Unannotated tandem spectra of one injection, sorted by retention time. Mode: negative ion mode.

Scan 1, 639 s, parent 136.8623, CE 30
65.0131;17 65.9972;5 66.0084;14 79.9560;5 80.9637;7 93.0198;14 99.9245;15 109.0031;5 136.8623;100

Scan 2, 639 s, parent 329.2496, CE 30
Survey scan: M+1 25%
52.8967;12 57.0657;11 144.9910;100 162.1483;19 165.0931;25

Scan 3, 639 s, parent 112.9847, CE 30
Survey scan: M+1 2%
68.9946;100 112.9848;3

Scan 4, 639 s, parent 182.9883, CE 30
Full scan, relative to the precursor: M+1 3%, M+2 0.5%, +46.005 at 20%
68.9946;60 112.9848;100

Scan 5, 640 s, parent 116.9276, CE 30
66.0086;19 90.0087;4 99.9249;26 100.9249;3 116.9277;100

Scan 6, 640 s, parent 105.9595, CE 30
65.0134;7 69.5235;1 92.6290;2 98.6172;1 105.9596;100

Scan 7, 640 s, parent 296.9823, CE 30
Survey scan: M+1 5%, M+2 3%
59.0325;3 68.9945;55 88.8685;4 96.9060;3 112.9846;100 119.8462;4 165.0867;6 183.0132;5

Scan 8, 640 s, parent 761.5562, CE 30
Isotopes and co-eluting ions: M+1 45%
61.9872;100

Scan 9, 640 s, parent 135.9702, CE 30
65.0132;29 65.9972;8 66.0084;28 79.9561;7 80.9639;20 87.9992;5 93.0194;23 99.9245;16 100.9246;4 105.9591;6 109.0041;5 135.9705;100

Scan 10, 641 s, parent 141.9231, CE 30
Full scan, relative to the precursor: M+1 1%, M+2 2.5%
99.9249;100 100.9250;6 109.9330;8 141.9232;5

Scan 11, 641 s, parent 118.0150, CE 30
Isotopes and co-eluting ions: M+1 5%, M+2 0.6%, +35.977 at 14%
66.0085;100 100.9251;6 118.0151;70

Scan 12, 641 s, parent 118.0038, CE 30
66.0085;100 100.9248;8 118.0042;18

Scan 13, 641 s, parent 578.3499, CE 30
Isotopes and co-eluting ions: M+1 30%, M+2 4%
61.9872;100 165.0861;4 165.0977;4 266.9696;3 432.0917;4 478.9000;4 496.8649;3

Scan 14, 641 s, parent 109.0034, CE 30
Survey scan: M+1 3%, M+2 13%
54.8939;33 59.0896;36 65.0132;41 81.9924;100 99.9244;52 109.0031;79

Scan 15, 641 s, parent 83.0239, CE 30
66.9580;36 83.0240;100

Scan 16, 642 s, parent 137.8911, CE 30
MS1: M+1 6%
66.8845;4 73.9424;4 77.9644;10 80.9645;5 89.8898;4 96.9591;74 120.1493;4 137.8912;100

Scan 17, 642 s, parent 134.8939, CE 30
99.9248;3 134.8939;100

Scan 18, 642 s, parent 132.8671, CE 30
65.9972;2 68.9945;22 84.0233;1 84.9398;1 90.0083;1 105.0195;1 106.0400;2 112.9844;7 115.9197;19 132.8671;100

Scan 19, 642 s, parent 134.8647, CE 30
65.0131;7 99.9249;31 134.8652;100

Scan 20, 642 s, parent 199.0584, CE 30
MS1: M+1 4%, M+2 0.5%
61.9871;100

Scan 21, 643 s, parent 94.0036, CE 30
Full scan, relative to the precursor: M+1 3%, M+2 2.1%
65.9974;13 66.0085;19 79.0507;12 94.0037;100

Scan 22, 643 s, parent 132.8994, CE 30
63.9913;2 65.9970;5 68.9945;52 77.0133;3 78.0079;3 90.0085;4 112.9846;16 115.0028;3 115.9197;41 132.8994;100

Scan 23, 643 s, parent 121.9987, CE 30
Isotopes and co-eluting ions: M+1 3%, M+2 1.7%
57.0751;12 61.9870;71 79.9559;19 96.0192;100 114.9504;14

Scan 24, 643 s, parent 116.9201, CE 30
66.0086;43 90.0089;15 99.9249;100 100.9250;9

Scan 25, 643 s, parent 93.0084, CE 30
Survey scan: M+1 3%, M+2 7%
65.0133;47 65.9973;100 66.0085;23 93.0083;82

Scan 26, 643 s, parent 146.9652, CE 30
61.9871;100

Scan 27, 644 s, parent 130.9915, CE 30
61.9871;100

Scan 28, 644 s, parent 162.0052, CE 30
61.9871;8 66.0085;15 115.9198;100 116.9200;8 118.0151;24 118.9916;5

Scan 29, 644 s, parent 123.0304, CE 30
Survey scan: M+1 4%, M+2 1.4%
53.0438;5 64.0053;8 79.9559;11 90.1247;5 94.9799;8 96.0193;100 112.9110;6 123.0283;7

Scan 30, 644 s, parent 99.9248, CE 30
60.7016;1 67.6330;1 99.9249;100

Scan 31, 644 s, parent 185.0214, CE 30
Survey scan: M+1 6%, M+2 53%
56.9349;4 66.0082;4 87.9993;4 90.0085;100 91.8928;3 118.0155;5 132.8243;4 157.0269;6 158.0471;7 165.0699;4 165.1008;7 165.1494;5 185.0215;23

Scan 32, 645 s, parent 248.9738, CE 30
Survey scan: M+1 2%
54.0855;4 64.0310;4 90.9237;4 165.0978;7 193.8363;5 248.9736;100

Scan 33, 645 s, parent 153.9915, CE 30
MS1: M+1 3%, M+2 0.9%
59.9780;3 63.0329;3 68.9943;4 85.0033;48 87.9995;100 96.9593;4 102.0294;4 127.0255;68 153.9915;66

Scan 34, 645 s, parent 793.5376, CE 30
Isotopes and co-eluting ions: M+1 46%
61.9872;100 142.9800;4 165.0663;3 165.0926;7 248.0964;4 417.8928;5 432.0865;4 660.4129;5 787.9283;5

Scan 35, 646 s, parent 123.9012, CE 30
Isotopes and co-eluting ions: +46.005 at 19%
65.9973;19 75.9707;10 96.0191;82 96.9586;42 114.8898;10 123.9011;100

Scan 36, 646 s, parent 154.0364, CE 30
85.0033;37 87.9994;100 127.0257;55 129.0375;4

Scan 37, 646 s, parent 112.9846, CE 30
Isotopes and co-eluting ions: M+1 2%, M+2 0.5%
68.9945;100 112.9847;4

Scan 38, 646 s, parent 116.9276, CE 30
66.0085;18 73.0285;1 90.0086;4 99.9247;26 100.9249;4 116.9276;100

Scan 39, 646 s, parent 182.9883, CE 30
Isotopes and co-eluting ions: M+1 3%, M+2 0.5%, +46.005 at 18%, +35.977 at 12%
68.9946;65 112.9847;100

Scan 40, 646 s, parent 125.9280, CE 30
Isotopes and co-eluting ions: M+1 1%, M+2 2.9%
96.9589;1 99.9245;1 125.9282;100

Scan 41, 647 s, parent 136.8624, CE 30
65.0131;14 65.9971;5 66.0083;9 93.0193;8 99.9249;30 136.8623;100

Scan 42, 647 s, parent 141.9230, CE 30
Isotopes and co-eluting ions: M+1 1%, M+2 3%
99.9249;100 100.9250;7 109.9331;11 141.9233;5

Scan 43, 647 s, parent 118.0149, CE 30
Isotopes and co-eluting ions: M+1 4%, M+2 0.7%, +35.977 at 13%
66.0086;100 100.9251;7 118.0150;74

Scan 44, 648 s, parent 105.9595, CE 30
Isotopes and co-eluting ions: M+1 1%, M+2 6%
65.0133;5 74.0984;1 103.0306;1 105.9595;100

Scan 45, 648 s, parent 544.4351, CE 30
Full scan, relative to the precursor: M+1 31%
61.9872;100 165.0953;5 325.3795;3 370.6681;4

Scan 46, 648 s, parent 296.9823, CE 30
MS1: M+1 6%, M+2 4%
68.9945;46 93.9301;3 112.9847;100 165.0972;6 183.0129;7

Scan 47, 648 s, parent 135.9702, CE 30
65.0132;22 65.9971;4 66.0084;19 79.9564;3 80.9640;15 87.9995;5 93.0197;18 93.9453;3 99.9246;20 100.9248;15 105.9597;7 135.9705;100

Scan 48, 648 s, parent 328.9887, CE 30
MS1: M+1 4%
52.0478;13 125.9782;15 144.9914;100 152.0619;16 165.0418;21 165.0910;29 173.8540;17

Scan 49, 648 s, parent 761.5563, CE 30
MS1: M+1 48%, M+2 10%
61.9871;100 63.9091;4 162.9473;4 165.0934;7 174.8030;4 225.0737;4 249.8243;4 307.1123;5

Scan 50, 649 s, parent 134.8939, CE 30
99.9247;4 134.8939;100

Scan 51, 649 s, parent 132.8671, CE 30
54.9561;1 55.0199;1 65.9972;2 68.9945;25 77.0131;1 78.0084;1 90.0090;2 97.9300;1 106.0037;1 112.9846;7 115.9199;28 132.8671;100

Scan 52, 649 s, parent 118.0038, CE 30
66.0085;100 100.9247;6 118.0040;18

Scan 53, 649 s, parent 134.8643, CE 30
99.9249;45 134.8651;100

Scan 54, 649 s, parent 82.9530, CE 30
66.9580;5 82.9530;100

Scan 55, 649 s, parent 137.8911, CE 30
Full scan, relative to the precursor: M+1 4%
65.9973;5 77.9644;11 80.9642;4 95.9755;3 96.9590;79 100.9251;3 109.9990;3 137.8911;100

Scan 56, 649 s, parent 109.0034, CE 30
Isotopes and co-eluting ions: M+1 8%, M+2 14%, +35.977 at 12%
68.0036;20 81.9922;100 84.9861;25 92.8602;21

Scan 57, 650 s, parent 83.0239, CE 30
66.9580;42 83.0239;100

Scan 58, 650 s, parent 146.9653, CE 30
61.9871;100

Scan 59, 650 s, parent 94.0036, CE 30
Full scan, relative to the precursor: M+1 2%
65.9973;11 66.0085;15 79.9561;27 88.0093;11 91.8887;10 94.0033;100

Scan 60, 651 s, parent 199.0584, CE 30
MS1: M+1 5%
57.9744;3 61.9872;100 165.0804;4

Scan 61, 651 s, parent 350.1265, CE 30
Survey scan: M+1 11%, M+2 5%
61.9872;13 96.9591;69 165.0771;6 265.1490;100 266.1531;4 350.1279;6

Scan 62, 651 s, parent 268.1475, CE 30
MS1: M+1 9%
96.9590;15 98.9549;100 98.9628;16 268.1482;56

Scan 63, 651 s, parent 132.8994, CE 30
68.9946;34 90.0086;3 97.9303;3 106.0037;3 112.9850;15 115.9200;38 132.8995;100

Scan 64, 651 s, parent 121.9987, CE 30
61.9870;14 64.0052;10 96.0136;15 96.0190;100

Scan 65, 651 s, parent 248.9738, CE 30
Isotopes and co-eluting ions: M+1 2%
51.0458;4 79.9566;3 165.0898;8 239.9403;4 248.9736;100

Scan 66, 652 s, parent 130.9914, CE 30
61.9871;100 65.9971;5 115.9199;5

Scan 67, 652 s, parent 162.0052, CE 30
61.9871;6 66.0085;21 115.9198;100 116.9199;9 118.0150;31 118.9916;6

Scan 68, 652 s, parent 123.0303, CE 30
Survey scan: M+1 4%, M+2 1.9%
60.0377;5 64.0054;5 79.9562;12 94.9796;6 96.0193;100

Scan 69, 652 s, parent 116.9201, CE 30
66.0086;40 90.0087;14 99.9248;100 100.9249;8

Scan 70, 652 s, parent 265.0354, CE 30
96.9591;100

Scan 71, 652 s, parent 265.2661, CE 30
96.9591;100

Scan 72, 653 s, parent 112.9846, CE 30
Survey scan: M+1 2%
68.9946;100 112.9845;3

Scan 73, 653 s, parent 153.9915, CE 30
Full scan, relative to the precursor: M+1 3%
85.0034;30 87.9994;100 96.9588;4 127.0252;37 153.9919;83

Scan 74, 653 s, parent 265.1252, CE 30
96.9591;100

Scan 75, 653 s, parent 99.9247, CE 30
61.8939;1 99.9249;100

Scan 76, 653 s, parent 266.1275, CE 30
96.9592;100

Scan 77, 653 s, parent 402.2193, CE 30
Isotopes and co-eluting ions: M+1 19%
96.9591;52 165.0989;4 265.1490;100 393.1900;3

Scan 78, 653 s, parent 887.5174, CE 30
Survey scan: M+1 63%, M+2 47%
130.0865;25 165.1026;22 186.1485;20 193.8463;15 227.0835;19 230.1412;100 252.9646;16 510.0417;16 660.4486;23

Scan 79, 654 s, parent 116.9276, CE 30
66.0085;21 90.0086;4 99.9248;24 100.9248;3 116.9276;100

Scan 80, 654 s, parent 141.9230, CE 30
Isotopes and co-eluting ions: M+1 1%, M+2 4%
99.9248;100 100.9249;7 109.9330;13 141.9231;6

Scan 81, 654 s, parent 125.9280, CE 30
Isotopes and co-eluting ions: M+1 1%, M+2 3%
125.8994;7 125.9282;100

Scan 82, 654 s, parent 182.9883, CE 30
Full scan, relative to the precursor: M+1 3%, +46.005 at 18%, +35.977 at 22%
68.9946;59 112.9847;100

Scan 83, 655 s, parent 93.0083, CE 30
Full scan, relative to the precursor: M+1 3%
65.0133;37 65.9973;100 66.0085;14 93.0083;88

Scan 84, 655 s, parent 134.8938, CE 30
99.9247;3 134.8940;100

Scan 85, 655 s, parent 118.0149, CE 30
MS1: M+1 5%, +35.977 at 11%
66.0085;100 100.9249;5 118.0150;70

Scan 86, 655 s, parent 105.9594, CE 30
64.0859;1 65.0133;5 70.9460;1 79.1044;1 105.9594;100

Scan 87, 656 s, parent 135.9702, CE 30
65.0133;24 65.9972;13 66.0084;16 70.9918;2 79.9561;4 80.9640;19 87.9988;3 93.0194;19 99.9248;14 100.9249;12 105.9592;5 122.1425;3 135.9704;100

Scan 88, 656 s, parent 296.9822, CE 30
58.9203;4 68.9945;57 75.0793;4 112.9846;100 165.1003;6 183.0118;75 240.2350;5

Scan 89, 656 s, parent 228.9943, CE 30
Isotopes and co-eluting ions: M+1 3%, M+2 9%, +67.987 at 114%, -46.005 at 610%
68.9946;78 79.9206;42 100.9708;50 112.9846;100 123.0595;47 165.0951;87 192.0175;62 209.2512;54

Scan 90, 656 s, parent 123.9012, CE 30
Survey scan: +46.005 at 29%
65.9973;16 79.9565;7 85.8856;6 86.0354;6 96.0190;43 96.9591;45 123.9014;100

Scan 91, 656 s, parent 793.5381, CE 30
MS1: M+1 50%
61.9871;100 130.1114;3 229.8228;3 253.2197;4 281.2513;4 443.9522;3 512.7587;3

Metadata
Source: Homo sapiens
Instrument: Thermo Q Exactive Orbitrap
Preparation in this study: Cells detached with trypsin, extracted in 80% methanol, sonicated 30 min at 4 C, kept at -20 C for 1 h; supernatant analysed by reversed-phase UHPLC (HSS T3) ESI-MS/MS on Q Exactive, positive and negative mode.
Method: negative mode, reversed phase
Material: cultured cells
Time: 24 h
Strain: 5637 bladder cancer cell line
Sample: treatment: Hypoxia plus glucose restriction
Title: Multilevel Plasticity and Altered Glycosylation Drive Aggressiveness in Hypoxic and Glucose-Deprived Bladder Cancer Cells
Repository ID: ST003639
